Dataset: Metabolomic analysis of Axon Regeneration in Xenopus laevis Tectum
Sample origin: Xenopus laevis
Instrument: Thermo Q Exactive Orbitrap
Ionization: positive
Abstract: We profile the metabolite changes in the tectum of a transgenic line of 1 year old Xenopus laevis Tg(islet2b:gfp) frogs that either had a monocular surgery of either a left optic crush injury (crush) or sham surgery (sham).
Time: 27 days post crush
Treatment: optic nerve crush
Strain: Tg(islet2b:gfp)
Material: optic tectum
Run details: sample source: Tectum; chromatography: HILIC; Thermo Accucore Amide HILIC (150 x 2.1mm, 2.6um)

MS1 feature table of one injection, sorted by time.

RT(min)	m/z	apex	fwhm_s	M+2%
14.32	376.356	1.3e5	6	-
14.32	349.328	1.3e5	4	-
14.32	340.320	1.3e5	5	-
14.32	713.443	1.2e5	5	-
14.32	316.263	1.2e5	5	-
14.32	157.170	1.2e5	5	-
14.32	708.509	1.2e5	7	-
14.32	736.541	1.2e5	6	-
14.32	380.213	1.2e5	6	-
14.32	543.247	1.2e5	6	-
14.32	245.099	1.2e5	6	-
14.32	172.133	1.2e5	5	-
14.32	143.118	1.2e5	6	-
14.32	481.261	1.2e5	4	-
14.32	120.102	1.1e5	7	-
14.32	341.265	1.1e5	6	-
14.32	181.169	1.1e5	6	-
14.32	165.138	1.1e5	7	-
14.32	389.250	1.1e5	6	-
14.32	214.180	1.1e5	6	-
14.35	100.112	1.4e5	4	-
14.37	74.097	1.7e6	3	-
14.37	167.154	1.1e6	4	-
14.37	114.111	3.1e5	4	-
14.42	104.107	1.8e6	3	-
14.49	298.310	1.6e6	4	2
14.49	332.330	1.6e6	4	2
14.49	279.093	1.4e6	4	2
14.49	146.117	1.1e6	4	-
14.49	352.181	1.0e6	4	2
14.49	304.299	9.8e5	4	-
14.49	282.315	9.8e5	4	-
14.49	273.166	8.6e5	4	-
14.49	167.154	7.7e5	4	8
14.49	111.092	7.6e5	4	-
14.49	86.097	7.1e5	5	-
14.49	256.299	7.0e5	4	-
14.49	300.325	6.9e5	4	-
14.49	132.102	6.7e5	4	5
14.49	125.107	5.7e5	4	-
14.49	217.104	5.4e5	4	-
14.49	324.150	5.4e5	4	-
14.49	102.092	5.3e5	4	-
14.49	118.123	4.3e5	4	-
14.49	263.088	4.3e5	4	6
14.49	296.294	4.2e5	4	-
14.49	353.144	4.1e5	4	-
14.49	360.361	4.0e5	4	-
14.49	105.042	3.9e5	4	-
14.49	144.982	3.7e5	3	42
14.49	130.159	3.5e5	4	-
14.49	203.175	3.1e5	4	-
14.49	313.198	3.1e5	4	-
14.49	139.123	3.1e5	4	-
14.49	215.125	2.9e5	4	-
14.49	261.130	2.9e5	4	-
14.49	155.144	2.8e5	4	-
14.49	116.107	2.7e5	4	-
14.49	312.289	2.5e5	4	-
14.49	153.138	2.4e5	4	-
14.49	337.145	2.3e5	3	-
14.49	141.138	2.3e5	4	-
14.49	196.205	2.3e5	4	-
14.49	346.309	2.2e5	4	-
14.49	305.156	2.2e5	4	-
14.49	193.133	2.2e5	4	-
14.49	277.113	2.0e5	4	-
14.49	119.118	1.8e5	4	-
14.49	597.338	1.7e5	4	-
14.49	118.086	1.7e5	4	-
14.49	270.278	1.7e5	4	-
14.49	576.409	1.7e5	4	-
14.49	331.208	1.7e5	4	-
14.49	158.154	1.7e5	4	-
14.49	255.156	1.7e5	4	-
14.49	553.312	1.6e5	4	-
14.49	641.364	1.6e5	4	-
14.49	620.435	1.5e5	4	-
14.49	182.190	1.5e5	4	-
14.49	314.304	1.5e5	4	-
14.49	318.278	1.4e5	4	-
14.49	532.383	1.4e5	4	-
14.49	318.291	1.4e5	4	48
14.49	240.180	1.3e5	4	-
14.49	365.156	1.3e5	4	-
14.49	280.299	1.2e5	4	-
14.49	409.182	1.2e5	4	-
14.49	349.182	1.2e5	4	-
14.49	308.242	1.2e5	4	-
14.49	685.390	1.2e5	4	-
14.49	344.227	1.1e5	4	-
14.49	296.242	1.1e5	4	-
14.49	321.130	1.1e5	4	-
14.56	105.110	1.2e6	4	-
14.56	298.309	9.8e5	4	2
14.56	332.330	9.3e5	4	-
14.56	83.061	7.8e5	4	-
14.56	79.990	7.6e5	4	-
14.56	111.092	6.5e5	4	-
14.56	279.092	5.9e5	4	-
14.56	304.299	5.7e5	4	-
14.56	146.117	5.3e5	4	-
14.56	102.128	5.1e5	4	-
14.56	144.982	5.1e5	4	43
14.56	352.181	5.0e5	4	-
14.56	300.325	4.3e5	4	-
14.56	256.299	3.7e5	4	-
14.56	167.154	3.3e5	4	-
14.56	132.102	3.2e5	4	-
14.56	324.150	3.2e5	4	-
14.56	87.100	2.9e5	4	-
14.56	217.104	2.5e5	4	-
14.56	353.144	2.5e5	4	-
14.56	296.294	2.4e5	4	-
14.56	100.112	2.3e5	4	-
14.56	203.175	2.2e5	4	-
14.56	263.088	2.2e5	4	-
14.56	360.361	2.2e5	4	-
14.56	118.123	2.1e5	4	-
14.56	97.076	2.0e5	4	-
14.56	116.107	1.7e5	4	-
14.56	312.289	1.6e5	4	-
14.56	95.061	1.5e5	4	-
14.56	118.086	1.5e5	4	-
14.56	155.144	1.4e5	4	-
14.56	103.095	1.4e5	4	-
14.56	261.130	1.3e5	4	-
14.56	346.309	1.2e5	4	-
14.56	305.156	1.2e5	4	-
14.56	597.338	1.2e5	4	-
14.56	153.138	1.2e5	4	-
14.56	553.312	1.1e5	4	-
14.56	283.318	1.1e5	4	-
14.56	576.409	1.1e5	4	-
14.56	337.145	1.1e5	4	-
14.56	532.382	1.1e5	4	-
14.63	79.990	2.6e5	4	-
14.70	279.092	7.5e5	4	2
14.70	332.330	6.0e5	4	4
14.70	298.309	6.0e5	4	-
14.70	352.181	5.8e5	4	2
14.70	146.117	4.2e5	4	-
14.70	111.092	4.2e5	4	-
14.70	282.315	3.8e5	4	-
14.70	304.299	3.5e5	4	3
14.70	273.166	3.3e5	4	-
14.70	324.150	3.0e5	4	-
14.70	132.102	2.8e5	4	4
14.70	125.107	2.7e5	4	-
14.70	300.325	2.6e5	4	-
14.70	144.982	2.6e5	4	-
14.70	256.299	2.5e5	4	-
14.70	217.104	2.3e5	3	-
14.70	118.123	1.7e5	4	-
14.70	353.144	1.7e5	4	-
14.70	360.361	1.7e5	4	-
14.70	215.125	1.6e5	4	-
14.70	203.175	1.5e5	4	-
14.70	263.088	1.5e5	4	-
14.70	313.197	1.5e5	4	-
14.70	118.086	1.4e5	4	-
14.70	130.159	1.4e5	4	-
14.70	139.123	1.3e5	4	-
14.70	114.111	1.3e5	4	-
14.70	146.980	1.3e5	4	-
14.70	116.107	1.1e5	4	-
14.72	79.990	2.4e5	6	-
14.74	113.107	2.9e5	5	-
14.86	86.097	1.9e6	3	-
14.86	298.310	1.6e6	4	2
14.86	332.330	1.5e6	4	3
14.86	279.093	1.4e6	4	1
14.86	146.117	1.3e6	4	3
14.86	102.092	1.1e6	3	-
14.86	282.315	1.0e6	4	5
14.86	111.092	9.5e5	4	-
14.86	304.299	9.3e5	4	2
14.86	132.102	9.1e5	4	5
14.86	352.182	8.6e5	4	3
14.86	273.167	8.4e5	4	-
14.86	167.154	7.8e5	4	10
14.86	300.325	7.3e5	4	-
14.86	256.299	6.8e5	4	-
14.86	217.104	6.5e5	4	-
14.86	125.107	6.1e5	4	-
14.86	324.150	4.9e5	4	-
14.86	144.982	4.7e5	4	42
14.86	263.088	4.4e5	4	4
14.86	353.144	4.4e5	4	-
14.86	296.294	4.1e5	4	-
14.86	118.123	4.0e5	4	-
14.86	360.361	3.6e5	4	-
14.86	203.175	3.4e5	4	-
14.86	313.198	3.4e5	4	-
14.86	116.107	3.3e5	4	-
14.86	155.144	3.2e5	4	-
14.86	139.123	3.2e5	4	-
14.86	130.159	3.2e5	4	-
14.86	153.138	2.9e5	4	-
14.86	215.125	2.9e5	4	-
